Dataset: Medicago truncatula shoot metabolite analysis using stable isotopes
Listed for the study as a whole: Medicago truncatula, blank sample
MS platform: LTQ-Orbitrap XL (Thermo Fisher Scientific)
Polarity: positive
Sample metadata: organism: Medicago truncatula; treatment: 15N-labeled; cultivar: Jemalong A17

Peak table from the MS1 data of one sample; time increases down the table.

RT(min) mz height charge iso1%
17.16 194.550 1.5e6 2 16
17.16 482.148 1.1e6 2 37
17.16 617.230 8.5e5 1 29
17.33 356.156 1.4e6 1 15
17.45 351.113 2.0e6 1 17
17.45 386.203 1.5e6 1 15
17.45 350.116 1.2e6 1 17
17.50 189.068 9.0e6 1 13
17.50 573.266 1.8e6 1 22
17.52 205.097 7.3e7 1 11
17.52 206.095 2.3e7 1 1
17.52 188.071 2.2e7 1 0
17.52 411.182 5.1e6 - -
17.52 409.188 3.8e6 - -
17.52 410.185 2.6e6 - -
17.52 189.074 2.5e6 1 4
17.52 412.180 1.4e6 - -
17.52 413.176 1.2e6 1 22
17.56 569.272 3.9e6 1 23
17.56 570.268 1.0e6 - -
17.61 382.208 1.3e6 1 17
17.76 277.166 7.7e6 1 15
17.93 400.182 8.5e5 1 17
18.00 326.145 1.5e6 1 13
18.11 433.135 2.4e6 1 19
18.14 342.176 9.2e5 1 14
18.32 340.161 2.6e6 1 15
18.32 307.177 1.9e6 1 15
18.32 345.116 1.0e6 1 15
18.45 312.166 2.5e6 1 13
18.45 317.121 1.4e6 1 13
18.45 295.139 1.3e6 1 12
18.62 400.182 1.9e6 1 15
18.62 428.213 1.6e6 1 19
18.62 405.137 1.4e6 1 15
18.62 434.203 8.5e5 1 20
18.65 422.239 1.8e6 1 20
18.71 236.045 9.2e5 2 20
18.73 433.135 5.4e7 1 20
18.73 455.117 7.4e6 1 20
18.73 478.193 5.0e6 1 22
18.73 865.263 2.6e6 1 43
18.73 887.245 2.2e6 1 41
18.73 772.289 1.7e6 1 32
18.73 127.039 1.6e6 1 5
18.73 882.289 1.4e6 1 36
18.73 755.262 9.8e5 1 35
18.76 340.161 1.5e7 1 15
18.76 662.288 5.4e6 1 27
18.76 368.192 3.6e6 1 16
18.76 345.116 2.4e6 1 14
18.76 667.243 1.4e6 1 26
18.76 249.061 1.4e6 1 11
18.76 341.158 9.4e5 1 24
18.81 460.240 1.4e6 1 19
18.81 344.135 8.2e5 1 17
18.84 439.218 3.5e6 1 21
18.87 217.084 8.2e5 1 10
18.97 277.166 6.5e6 1 14
19.37 364.124 2.5e6 1 16
19.44 374.145 1.4e6 1 19
19.44 396.187 8.5e5 1 16
19.51 307.176 8.8e5 1 13
19.58 303.121 1.3e6 1 16
19.58 302.124 8.4e5 1 13
19.65 430.229 1.6e6 1 18
19.65 406.208 1.1e6 1 18
19.65 227.128 8.3e5 1 14
19.69 384.187 8.1e5 1 18
19.72 434.203 1.5e6 1 21
19.76 435.186 1.3e6 1 18
19.79 437.145 1.2e6 1 22
19.82 209.154 1.7e6 - -
19.85 307.093 4.2e6 1 15
19.88 209.154 8.1e6 1 14
19.88 406.244 6.3e6 1 21
19.88 434.276 2.2e6 1 22
19.88 411.200 1.9e6 1 21
19.88 227.165 1.5e6 1 13
19.88 389.218 9.9e5 1 21
19.88 794.455 9.3e5 1 40
19.88 234.599 8.6e5 2 26
19.94 340.161 2.5e6 1 14
19.94 345.116 8.1e5 1 15
20.01 387.202 7.5e6 1 21
20.01 225.149 2.4e6 1 13
20.01 409.184 1.4e6 1 19
20.01 432.260 1.2e6 1 23
20.01 207.138 8.0e5 1 15
20.32 340.161 1.2e6 1 14
20.36 607.130 3.2e6 1 30
20.39 508.240 1.4e6 1 25
20.43 335.134 1.5e6 1 15
20.43 370.171 1.1e6 1 14
20.57 395.192 1.8e6 1 18
20.63 281.160 7.3e6 1 13
20.63 326.218 5.0e6 1 15
20.63 303.142 4.2e6 1 14
20.63 298.186 4.1e6 1 13
20.63 119.107 3.6e6 1 7
20.63 300.133 8.0e5 2 29
20.66 119.107 2.3e6 1 11
20.76 345.145 1.4e6 1 20
20.94 352.233 3.8e6 1 18
20.94 307.176 2.3e6 1 16
20.94 145.123 1.1e6 1 9
20.94 329.158 9.7e5 1 14
21.00 342.108 9.3e5 2 28
21.00 305.124 9.0e5 1 15
21.03 340.161 6.5e6 1 15
21.03 345.116 2.8e6 1 14
21.03 662.288 1.3e6 1 27
21.03 201.558 1.2e6 2 15
21.03 667.243 9.0e5 1 26
21.09 681.278 2.1e6 1 14
21.09 685.266 9.6e5 1 41
21.20 352.233 3.3e6 1 17
21.20 307.176 1.7e6 1 16
21.20 445.135 8.1e5 1 20
21.32 473.203 2.2e6 1 23
21.32 490.229 8.3e5 1 24
21.41 332.153 1.9e6 1 15
21.41 385.186 1.4e6 1 20
21.44 384.187 1.0e6 - -
21.44 806.365 8.0e5 1 45
21.47 492.245 2.7e7 1 23
21.47 209.154 1.9e7 1 14
21.47 966.456 1.2e7 1 50
21.47 497.200 7.2e6 1 25
21.47 520.276 6.8e6 1 28
21.47 475.219 4.8e6 1 23
21.47 971.411 3.4e6 1 50
21.47 457.208 2.2e6 1 26
21.47 257.086 2.2e6 2 24
21.47 494.192 1.5e6 2 50
21.47 731.298 9.6e5 2 76
21.68 249.061 9.8e5 1 11
21.68 375.166 9.8e5 1 18
21.71 393.176 4.8e6 1 18
21.71 415.158 1.3e6 1 20
21.71 410.203 8.2e5 1 21
21.74 352.161 1.7e6 1 16
21.77 252.087 3.5e6 1 13
21.81 473.202 1.4e6 1 25
21.84 360.129 1.4e6 1 15
21.87 624.287 1.5e6 1 28
21.94 253.084 4.2e6 1 13
21.97 221.118 1.1e6 1 13
21.97 418.208 1.1e6 1 20
21.97 383.171 8.3e5 1 19
22.00 370.244 3.1e6 1 18
22.00 347.168 9.8e5 1 15
22.06 321.145 2.4e6 1 17
22.06 322.142 1.2e6 1 17
22.09 295.093 1.1e6 1 15
22.16 431.098 4.6e6 1 22
22.16 549.125 8.5e5 1 31
22.30 616.282 1.4e6 1 26
22.30 492.245 8.1e5 1 28
22.37 503.249 8.1e6 1 26
22.37 525.232 1.2e6 1 27
22.44 431.098 4.4e6 1 23
22.53 395.192 7.2e6 1 19
22.53 412.218 3.0e6 1 20
22.53 377.181 1.9e6 1 19
22.53 417.174 1.7e6 1 18
22.57 367.161 3.7e6 1 16
22.57 384.187 3.7e6 1 16
22.57 249.061 1.7e6 1 9
22.57 321.145 1.6e6 1 16
22.57 374.145 1.4e6 1 18
22.57 389.143 1.3e6 1 17
22.63 623.125 4.0e6 1 30
22.63 530.245 8.3e5 1 22
22.81 505.265 3.8e6 1 27
22.84 393.176 2.9e6 1 18
22.84 410.203 1.5e6 1 18
22.84 145.123 9.4e5 - -
22.84 438.234 9.3e5 1 20
22.98 252.087 1.3e6 1 13
22.98 253.084 9.3e5 1 15
23.04 750.341 1.1e7 1 33
23.04 386.134 1.9e6 2 33
23.04 752.288 1.0e6 2 61
23.06 384.187 4.0e7 1 17
23.06 367.161 1.8e7 1 16
23.06 733.314 1.3e7 1 34
23.06 389.143 1.2e7 1 17
23.06 412.219 1.1e7 1 20
23.06 349.150 1.0e7 1 16
23.06 231.050 7.1e6 1 10
23.06 331.139 3.2e6 1 18
23.06 755.296 2.3e6 1 34
23.06 203.057 1.6e6 2 18
23.06 569.211 1.3e6 2 51
23.06 145.123 1.2e6 - -
23.06 127.039 1.2e6 1 6
23.06 249.061 1.1e6 1 10
23.06 615.215 9.0e5 1 28
23.09 776.356 1.5e6 1 35
23.12 759.330 8.6e5 1 30
23.16 145.123 1.8e6 1 10
23.19 393.176 2.4e7 1 19
23.19 410.203 2.2e7 1 19
23.19 438.234 1.0e7 1 21
23.19 415.158 7.8e6 1 19
23.19 375.166 1.9e6 1 19
23.19 802.372 1.8e6 1 35
23.19 216.065 1.6e6 2 18
23.19 785.346 1.4e6 1 36
23.21 360.185 9.3e5 1 19
23.24 471.187 1.6e6 1 23
23.38 145.123 2.2e6 1 9
23.43 393.176 2.6e7 1 19
23.43 410.203 1.5e7 1 20
23.43 438.234 1.0e7 1 21
23.43 415.158 6.2e6 1 19
23.43 785.346 2.0e6 1 38
23.43 802.372 2.0e6 1 35
23.43 375.166 1.5e6 1 20
23.43 807.328 1.0e6 1 39
23.43 357.155 8.9e5 1 19
23.43 412.150 7.9e5 2 36
23.57 783.178 4.0e6 1 42
23.64 503.119 1.0e6 1 29
23.64 433.171 9.0e5 1 19
23.67 371.207 1.4e6 1 19
23.74 305.150 1.1e6 1 15
23.80 699.281 1.2e6 1 39
23.80 367.165 9.8e5 1 19
23.80 695.293 8.9e5 1 23
23.87 436.218 2.6e6 1 21
23.87 441.174 1.7e6 1 20
23.87 419.192 1.5e6 1 20
23.87 249.061 1.3e6 1 9
23.91 554.188 1.8e6 1 25
23.91 415.161 1.6e6 1 20
23.91 450.198 1.3e6 1 21
23.94 537.161 1.5e6 1 28
24.00 291.098 1.2e7 1 15
24.00 292.095 2.1e6 1 16
24.00 313.080 1.0e6 1 16
24.03 975.205 2.1e6 1 45
24.03 428.213 8.4e5 1 20
24.03 433.170 8.1e5 1 18
24.06 945.194 1.5e6 1 43
24.35 175.148 1.4e6 1 13
24.38 476.250 5.9e6 1 24
24.38 481.205 1.9e6 1 23
24.38 395.192 9.4e5 1 18
24.38 193.159 9.1e5 1 14
24.41 388.161 1.7e6 1 18
24.50 289.165 2.7e6 1 17
24.50 306.192 9.9e5 1 13
24.50 311.147 9.7e5 1 16
24.50 253.144 8.1e5 1 16
24.73 1253.581 1.6e6 1 63
24.77 712.289 2.3e6 2 69
24.77 526.219 1.8e6 - -
24.77 529.210 1.5e6 1 32
24.77 447.093 1.3e6 1 24
24.77 528.213 9.7e5 - -
24.77 527.216 8.0e5 - -
24.80 1385.622 3.3e6 1 72
24.88 177.149 8.8e5 1 11
24.91 488.271 9.9e6 1 22
24.91 471.244 2.2e6 1 19
24.91 493.226 1.6e6 1 22
24.91 516.302 1.1e6 1 24
25.01 563.140 1.5e6 1 28
25.04 1121.575 1.4e6 1 59
25.08 719.279 1.2e6 2 73
25.08 447.093 9.2e5 1 21
25.11 457.207 1.4e7 1 24
25.11 479.189 1.4e6 1 25
25.11 502.265 1.2e6 1 25
25.11 1399.603 1.1e6 1 66
25.11 1267.561 9.5e5 1 72
25.15 439.197 8.3e5 1 21
25.18 1253.580 3.0e6 1 63
25.30 1385.623 2.2e6 1 75
25.30 712.289 1.8e6 2 69
25.30 1121.538 1.4e6 1 59
25.34 829.183 2.4e6 1 42
25.38 1135.517 2.2e6 1 56
25.41 1267.560 1.7e6 1 60
25.41 653.257 1.3e6 2 67
25.41 1284.587 8.5e5 1 66
25.53 646.268 1.5e6 2 65
25.53 1121.539 1.0e6 1 56
25.57 1253.580 3.9e6 1 73
25.57 459.223 2.8e6 1 25
25.57 1237.550 1.0e6 1 60
25.57 1105.508 9.6e5 1 60
25.64 799.172 1.2e7 1 42
25.64 769.162 4.0e6 1 40
25.64 1135.518 3.1e6 1 55
25.64 502.287 1.0e6 1 27
25.64 1152.545 1.0e6 1 60
25.74 1223.571 2.1e6 1 61
25.74 1091.528 1.8e6 1 61
25.74 1240.598 1.1e6 1 62
25.74 631.263 7.9e5 2 67
25.77 1121.539 2.0e6 - -
25.77 631.297 2.0e6 2 70
25.77 1261.587 1.1e6 1 66
25.77 1138.566 8.0e5 1 61
25.81 375.166 2.7e6 1 19
25.81 392.192 2.6e6 1 20
25.81 397.147 1.1e6 1 18
25.84 436.218 9.0e5 1 22
25.88 695.365 1.2e6 1 42
25.92 1105.508 2.2e6 1 56
25.92 1122.535 2.2e6 1 53
25.92 973.465 2.0e6 1 49
25.92 572.231 1.5e6 2 59
25.92 841.423 1.2e6 1 43
25.92 419.124 9.4e5 1 22
25.96 409.207 4.6e6 1 19
25.96 353.145 3.9e6 1 15
25.96 426.234 2.5e6 1 18
25.96 431.189 1.4e6 1 22
25.96 335.134 1.2e6 1 16
26.07 1091.528 1.2e7 1 58
26.07 959.486 6.7e6 1 52
26.07 813.428 1.9e6 1 45
26.07 827.444 1.5e6 1 45
26.07 929.476 1.0e6 1 55
26.11 1108.554 4.3e6 1 56
26.11 565.241 2.7e6 2 57
26.11 1113.511 1.1e6 1 50
26.23 990.492 1.5e6 1 50
26.23 973.465 1.2e6 1 53
26.23 695.365 9.8e5 1 43
26.23 841.423 8.7e5 1 42
26.31 769.162 1.3e6 1 36
26.39 959.486 1.1e7 1 51
26.39 519.332 4.5e6 1 33
26.39 976.512 2.9e6 1 50
26.39 827.444 2.3e6 1 49
26.39 797.433 1.7e6 1 45
26.39 473.327 1.7e6 1 32
26.39 665.391 1.5e6 1 41
26.39 813.428 1.4e6 1 44
26.39 501.322 1.1e6 1 31
26.39 981.468 1.1e6 1 50
26.39 681.386 8.3e5 1 41
26.50 799.173 2.8e6 1 41
26.62 987.481 4.1e6 1 53
26.62 1004.507 1.5e6 1 50
26.62 513.218 9.6e5 2 49
26.62 825.428 9.0e5 1 45
26.74 478.193 1.5e6 1 22
26.74 461.166 9.8e5 1 22
26.91 500.271 1.1e7 1 23
26.91 483.245 3.0e6 1 23
26.91 528.303 2.0e6 1 26
26.91 982.509 1.3e6 1 44
26.91 261.099 9.4e5 2 28
26.91 965.482 8.5e5 1 42
26.94 505.227 5.7e6 1 24
26.94 249.061 1.4e6 1 11
27.01 1105.544 1.6e6 1 59
27.07 975.517 2.0e6 1 53
27.10 588.287 8.3e6 1 25
27.10 593.243 2.4e6 1 27
27.10 485.312 1.0e6 1 26
27.10 571.261 8.0e5 1 27
27.13 547.146 5.4e6 1 28
27.13 582.183 9.1e5 1 24
27.20 252.217 1.2e6 1 13
27.23 574.271 1.9e6 1 24
27.27 483.244 1.9e6 1 22
27.31 1221.555 2.8e6 1 59
27.31 1089.512 2.7e6 1 57
27.31 1238.582 2.4e6 1 59
27.31 630.255 1.8e6 2 67
27.31 957.470 1.5e6 1 53
27.31 503.338 1.1e6 1 34
27.31 679.370 8.6e5 1 42
27.31 825.428 8.3e5 1 46
27.31 457.332 8.2e5 1 35
27.39 561.125 9.2e5 1 29
27.55 500.271 2.0e6 1 24
27.55 505.227 1.1e6 1 22
27.66 750.377 1.3e6 1 32
27.74 564.234 1.2e6 2 58
27.78 1089.512 5.6e6 1 56
27.78 1106.539 3.6e6 1 56
27.78 957.470 3.3e6 1 52
27.78 503.338 2.1e6 1 34
27.78 679.370 1.8e6 1 39
27.78 825.428 1.8e6 1 50
27.78 457.332 1.7e6 1 31
27.78 584.747 1.3e6 2 61
27.78 1111.495 1.2e6 1 61
27.94 469.229 3.2e6 1 22
27.94 486.255 2.8e6 1 22
27.94 1075.534 1.4e6 1 56
27.94 491.211 1.2e6 1 22
